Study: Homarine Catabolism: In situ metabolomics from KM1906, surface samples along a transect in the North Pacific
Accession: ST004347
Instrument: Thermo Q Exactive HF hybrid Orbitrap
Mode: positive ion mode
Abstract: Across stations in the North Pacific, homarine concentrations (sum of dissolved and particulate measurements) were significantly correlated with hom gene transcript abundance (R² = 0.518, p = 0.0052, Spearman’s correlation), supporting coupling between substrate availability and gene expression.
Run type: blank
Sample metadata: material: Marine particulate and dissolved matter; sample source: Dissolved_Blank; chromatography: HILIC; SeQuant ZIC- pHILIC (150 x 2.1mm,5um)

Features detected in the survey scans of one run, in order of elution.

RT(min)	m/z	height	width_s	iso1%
18.93	93.045	1.6e4	57	-
18.95	124.040	2.0e4	19	-
18.95	340.866	1.6e4	9	-
18.97	77.039	5.3e4	35	-
18.97	212.165	1.9e4	169	-
18.97	89.060	1.7e4	34	-
18.97	233.121	1.6e4	12	-
18.97	412.889	1.6e4	7	-
18.98	104.107	1.8e4	6	-
18.98	72.045	1.7e4	29	-
18.98	346.982	1.5e4	20	-
19.00	438.843	1.6e4	10	-
19.01	213.077	1.7e4	57	-
19.01	416.373	1.6e4	113	-
19.03	312.040	1.8e4	18	-
19.03	101.079	1.5e4	74	-
19.04	435.951	1.5e4	12	-
19.06	227.259	1.9e4	25	-
19.07	475.893	2.3e4	65	-
19.09	115.050	2.3e4	25	-
19.09	506.852	2.0e4	133	-
19.09	340.268	2.0e4	6	-
19.09	197.154	1.6e4	9	-
19.11	67.042	1.9e4	51	-
19.11	127.087	1.7e4	77	-
19.11	135.067	1.7e4	36	-
19.12	552.871	2.3e4	161	-
19.12	109.076	1.9e4	71	-
19.12	518.901	1.7e4	10	-
19.12	370.982	1.7e4	35	-
19.12	210.930	1.5e4	77	-
19.12	289.248	1.5e4	5	-
19.12	170.118	1.5e4	19	-
19.14	212.212	1.6e4	111	-
19.15	207.018	2.3e4	35	-
19.17	73.077	2.3e4	125	-
19.17	334.090	2.0e4	20	-
19.17	124.041	2.0e4	40	-
19.17	480.858	1.8e4	34	-
19.17	111.039	1.6e4	6	-
19.22	166.064	1.6e4	78	-
19.26	383.877	1.6e4	129	-
19.28	105.070	1.8e4	51	-
19.28	522.872	1.7e4	34	-
19.29	185.154	1.7e4	23	-
19.34	289.249	1.6e4	6	-
19.34	173.081	1.5e4	25	-
19.40	89.060	1.6e4	34	-
19.42	107.086	4.5e4	422	-
19.42	227.256	1.7e4	17	-
19.43	300.928	1.9e4	19	-
19.43	261.121	1.6e4	103	-
19.45	158.117	1.7e4	12	-
19.46	179.064	1.9e4	80	-
19.46	492.324	1.5e4	16	-
19.53	421.873	1.8e4	24	-
19.53	312.040	1.6e4	51	-
19.54	77.039	4.1e4	23	-
19.56	90.055	1.7e4	7	-
19.56	129.066	1.6e4	21	-
19.57	133.101	1.6e4	24	-
19.57	214.254	1.6e4	7	-
19.60	240.142	1.8e4	147	-
19.60	381.880	1.7e4	108	-
19.60	340.267	1.6e4	14	-
19.60	156.077	1.5e4	7	-
19.62	492.324	1.7e4	14	-
19.62	157.122	1.6e4	27	-
19.64	214.984	2.1e4	80	-
19.64	128.082	1.7e4	25	-
19.64	227.255	1.6e4	17	-
19.67	159.149	1.7e4	135	-
19.68	274.937	1.6e4	45	-
19.75	115.095	5.0e4	128	-
19.75	124.041	2.0e4	25	-
19.78	141.139	2.0e4	62	-
19.81	457.879	2.4e4	112	-
19.81	226.936	1.7e4	8	-
19.81	127.087	1.7e4	52	-
19.81	111.039	1.5e4	13	-
19.81	170.118	1.5e4	33	-
19.82	211.097	2.7e4	65	-
19.82	420.332	1.6e4	24	-
19.84	207.018	2.3e4	28	-
19.85	159.149	1.7e4	16	-
19.87	136.950	4.5e4	116	-
19.87	152.128	3.0e4	17	-
19.87	210.930	1.7e4	76	-
19.87	120.081	1.6e4	12	-
19.87	227.257	1.6e4	6	-
19.87	86.097	1.5e4	18	-
19.89	135.067	1.8e4	42	-
19.89	139.050	1.5e4	9	-
19.89	340.267	1.5e4	10	-
19.90	188.948	1.9e4	58	-
19.92	170.154	1.7e4	88	-
19.93	215.164	1.9e4	114	-
19.93	480.857	1.7e4	35	-
19.95	130.958	1.9e4	6	-
19.96	200.968	2.3e4	117	-
19.96	179.064	1.5e4	26	-
20.04	438.843	2.0e4	32	-
20.04	153.127	1.7e4	53	-
20.04	316.188	1.6e4	26	-
20.07	141.983	1.7e4	9	-
20.09	164.971	2.1e4	185	-
20.09	325.897	1.6e4	25	-
20.09	370.982	1.5e4	28	-
20.10	218.984	1.9e4	66	-
20.10	424.264	1.6e4	8	-
20.10	138.091	1.6e4	52	-
20.12	184.920	1.6e4	51	-
20.15	456.883	2.2e4	56	-
20.15	249.185	1.7e4	31	-
20.17	208.934	3.7e4	82	-
20.18	421.873	1.6e4	51	-
20.18	133.101	1.5e4	15	-
20.20	166.064	1.9e4	109	-
20.20	151.097	1.7e4	80	-
20.20	373.947	1.6e4	25	-
20.21	261.121	1.6e4	34	-
20.21	125.090	1.5e4	98	-
20.23	104.107	1.6e4	20	-
20.23	340.267	1.6e4	20	-
20.23	453.880	1.6e4	15	-
20.24	120.056	5.2e4	20	-
20.26	85.051	5.3e4	19	-
20.26	96.056	5.2e4	14	-
20.26	137.057	3.4e4	7	-
20.26	153.077	2.0e4	63	-
20.26	122.060	2.0e4	48	-
20.26	97.051	1.8e4	35	-
20.26	212.212	1.7e4	8	-
20.26	536.864	1.5e4	23	-
20.26	200.128	1.5e4	28	-
20.28	69.045	3.7e4	15	-
20.28	107.061	1.8e4	18	-
20.28	121.051	1.5e4	10	-
20.29	70.041	2.5e4	35	-
20.29	86.097	2.3e4	34	-
20.29	144.081	2.3e4	25	-
20.29	108.045	2.3e4	22	-
20.29	67.042	1.8e4	35	-
20.29	84.045	1.7e4	38	-
20.29	340.882	1.7e4	25	-
20.29	185.154	1.5e4	41	-
20.31	105.070	2.3e4	20	-
20.31	227.254	1.9e4	60	-
20.32	230.085	3.8e4	112	-
20.32	156.991	2.5e4	12	-
20.32	178.123	1.8e4	56	-
20.32	159.149	1.5e4	19	-
20.34	404.859	2.2e4	106	-
20.34	102.055	1.9e4	25	-
20.34	218.895	1.8e4	24	-
20.34	91.030	1.7e4	19	-
20.34	125.060	1.5e4	17	-
20.35	274.936	2.5e4	7	-
20.37	402.884	2.9e4	77	-
20.37	380.899	2.1e4	65	-
20.37	213.077	1.9e4	29	-
20.37	137.096	1.5e4	18	-
20.38	106.066	1.8e4	12	-
20.38	537.166	1.7e4	17	-
20.38	125.108	1.5e4	8	-
20.38	304.937	1.5e4	41	-
20.40	136.076	2.2e4	42	-
20.40	229.199	1.7e4	30	-
20.41	93.022	6.8e4	379	-
20.41	84.058	1.6e4	6	-
20.45	338.870	2.0e4	129	-
20.45	234.116	1.8e4	23	-
20.46	153.091	2.9e4	160	-
20.46	171.959	1.5e4	8	-
20.46	477.869	1.5e4	7	-
20.49	322.867	1.8e4	52	-
20.49	373.947	1.7e4	12	-
20.49	212.212	1.5e4	7	-
20.51	318.900	2.2e4	30	-
20.51	226.904	1.6e4	28	-
20.54	124.044	1.5e4	15	-
20.57	135.067	1.5e4	33	-
20.57	172.116	1.5e4	10	-
20.58	227.251	2.0e4	20	-
20.58	212.212	1.5e4	7	-
20.60	298.902	2.3e4	51	-
20.63	250.892	1.9e4	47	-
20.63	216.159	1.7e4	87	-
20.63	355.368	1.6e4	31	-
20.63	536.864	1.6e4	11	-
20.65	214.905	1.9e4	19	-
20.65	195.088	1.6e4	13	-
20.66	116.107	7.8e4	248	-
20.68	115.095	4.9e4	121	-
20.68	274.936	2.3e4	30	-
20.68	380.899	1.7e4	38	-
20.68	373.946	1.7e4	26	-
20.68	171.959	1.5e4	12	-
20.68	195.121	1.5e4	23	-
20.68	179.064	1.5e4	53	-
20.69	294.972	2.4e4	11	-
20.69	303.903	1.8e4	6	-
20.69	420.332	1.7e4	39	-
20.72	234.133	2.0e4	51	-
20.74	335.978	1.9e4	135	-
20.74	183.138	1.7e4	31	-
20.74	172.133	1.6e4	26	-
20.74	506.853	1.6e4	20	-
20.76	274.274	1.9e4	51	-
20.76	236.898	1.6e4	12	-
20.77	151.097	1.7e4	14	-
20.77	191.128	1.6e4	13	-
20.79	77.039	6.0e4	78	-
20.79	165.091	1.6e4	20	-
20.79	113.096	1.6e4	18	-
20.82	381.880	1.6e4	32	-
20.83	473.897	1.5e4	27	-
20.83	149.096	1.5e4	21	-
20.85	120.072	1.8e4	8	-
20.85	280.162	1.7e4	16	-
20.85	311.945	1.7e4	63	-
20.85	91.030	1.7e4	23	-
20.85	274.959	1.5e4	10	-
20.88	233.122	1.8e4	43	-
20.88	158.118	1.7e4	19	-
20.88	128.093	1.6e4	7	-
20.90	117.066	1.6e4	6	-
20.91	185.154	1.7e4	44	-
20.91	232.114	1.7e4	50	-
20.93	398.913	2.1e4	12	-
20.94	265.177	1.9e4	134	-
20.94	300.928	1.8e4	46	-
20.94	421.873	1.7e4	22	-
20.94	125.090	1.6e4	28	-
20.94	198.950	1.5e4	62	-
20.96	137.057	2.0e4	10	-
20.99	304.937	1.5e4	68	-
20.99	229.199	1.5e4	9	-
21.00	333.056	2.2e4	18	-
21.02	151.097	2.1e4	20	-
21.02	261.121	2.0e4	13	-
21.02	137.096	1.5e4	25	-
21.04	103.087	3.1e4	12	-
21.04	200.128	1.5e4	19	-
21.05	318.899	2.3e4	21	-
21.05	72.045	2.1e4	97	-
21.05	456.883	1.9e4	45	-
21.05	86.097	1.8e4	27	-
21.05	239.932	1.6e4	33	-
21.07	144.081	1.6e4	22	-
21.07	212.212	1.5e4	13	-
21.10	159.030	7.0e4	145	-
21.10	128.082	2.0e4	87	-
21.11	227.251	2.0e4	51	-
21.11	126.091	1.7e4	20	-
21.11	276.921	1.5e4	94	-
21.13	181.939	2.8e4	34	-
21.13	178.123	1.6e4	7	-
21.13	172.097	1.5e4	24	-
21.14	61.048	2.2e4	93	-
21.14	211.062	2.1e4	75	-
21.14	362.929	1.7e4	59	-
21.16	322.867	1.7e4	20	-
21.18	119.086	1.6e4	25	-
21.19	197.154	1.7e4	28	-
21.21	414.836	1.6e4	19	-
21.22	67.042	1.5e4	23	-
21.22	113.096	1.5e4	14	-
21.24	336.859	2.5e4	21	-
21.24	274.936	1.9e4	7	-
21.25	124.041	2.6e4	111	-
21.27	108.056	1.6e4	28	-
21.27	383.876	1.5e4	53	-
21.30	141.139	2.3e4	25	-
21.30	506.852	1.9e4	27	-
21.31	279.159	6.8e4	750	-
21.31	77.039	5.8e4	37	-
21.31	259.916	2.0e4	24	-
21.31	120.072	2.0e4	9	-
21.31	195.088	1.6e4	34	-
21.31	447.347	1.6e4	21	-
21.33	195.122	1.9e4	11	-
21.33	218.895	1.8e4	39	-
21.33	420.332	1.7e4	36	-
21.35	158.117	1.7e4	40	-
21.35	335.978	1.5e4	11	-
21.35	129.066	1.5e4	20	-
21.36	202.144	2.4e4	103	-
21.38	496.871	1.8e4	20	-
21.38	183.138	1.6e4	33	-
21.38	172.116	1.5e4	13	-
21.39	303.903	1.5e4	20	-
21.41	180.102	1.5e4	7	-
21.42	294.972	1.8e4	35	-
21.42	104.107	1.7e4	18	-
21.53	172.116	1.7e4	24	-
21.55	176.093	2.6e4	22	-
21.55	233.122	1.8e4	16	-
21.55	230.140	1.5e4	33	-
21.56	246.099	2.8e4	19	-
21.56	224.100	1.5e4	5	-
21.58	109.101	4.8e4	158	-
21.58	249.185	1.7e4	22	-
21.58	273.960	1.6e4	25	-
21.58	240.142	1.6e4	7	-
21.58	381.880	1.5e4	40	-
21.59	102.067	2.3e4	23	-
21.61	127.112	2.1e4	35	-
21.63	230.175	1.6e4	31	-
21.63	159.149	1.5e4	71	-
21.64	316.188	1.7e4	33	-
21.66	167.107	3.8e4	190	-
21.67	82.014	1.6e4	11	-
21.69	392.960	1.7e4	20	-
21.70	306.852	1.8e4	7	-
21.70	155.118	1.6e4	14	-
21.72	506.852	1.8e4	19	-
21.72	151.097	1.7e4	38	-
21.72	456.883	1.6e4	21	-
21.75	218.895	2.3e4	24	-
21.75	338.870	2.0e4	18	-
21.80	156.077	1.5e4	28	-
21.81	226.053	6.2e4	200	-
21.81	69.045	4.5e4	9	-
21.81	181.122	3.9e4	158	-
21.81	404.859	2.2e4	10	-
21.81	107.061	2.2e4	9	-
21.81	237.076	2.0e4	15	-
21.81	106.065	1.9e4	6	-
21.81	127.062	1.8e4	8	-
21.81	99.044	1.8e4	18	-
21.81	214.255	1.7e4	8	-
21.81	178.123	1.6e4	15	-
21.81	240.142	1.6e4	5	-
21.83	219.047	7.5e4	43	-
21.83	97.040	6.4e4	12	-
21.83	120.056	5.6e4	11	-
21.83	111.056	4.9e4	27	-
21.83	105.045	3.7e4	44	-
21.83	170.154	2.0e4	31	-
21.83	124.041	1.9e4	28	-
21.83	265.177	1.9e4	30	-
21.83	103.087	1.8e4	13	-
21.83	233.967	1.6e4	27	-
21.83	303.903	1.5e4	9	-
21.84	77.039	6.8e4	16	-
21.84	160.023	5.2e4	22	-
21.84	233.123	1.9e4	14	-
21.84	136.076	1.7e4	78	-
21.84	496.872	1.7e4	11	-
21.84	85.040	1.5e4	10	-
21.84	135.080	1.5e4	5	-
21.86	185.117	2.3e4	140	-
21.86	123.081	2.0e4	117	-
21.86	119.062	1.9e4	27	-
21.86	72.045	1.9e4	25	-
21.87	113.060	2.4e4	33	-
21.87	227.253	2.3e4	26	-
21.87	157.086	1.9e4	14	-
21.87	122.060	1.8e4	30	-
21.89	142.004	4.3e4	23	-
21.89	71.050	1.9e4	108	-
21.89	313.996	1.5e4	6	-
21.90	95.019	2.7e4	40	-
21.90	188.128	2.2e4	49	-
21.90	374.857	1.6e4	23	-
21.92	107.071	3.9e4	12	-
21.92	239.128	2.4e4	23	-
21.92	228.105	2.2e4	27	-
21.92	302.882	1.5e4	5	-
21.93	107.086	5.8e4	150	-
21.93	155.107	4.8e4	35	-
21.95	100.112	8.9e4	5	-
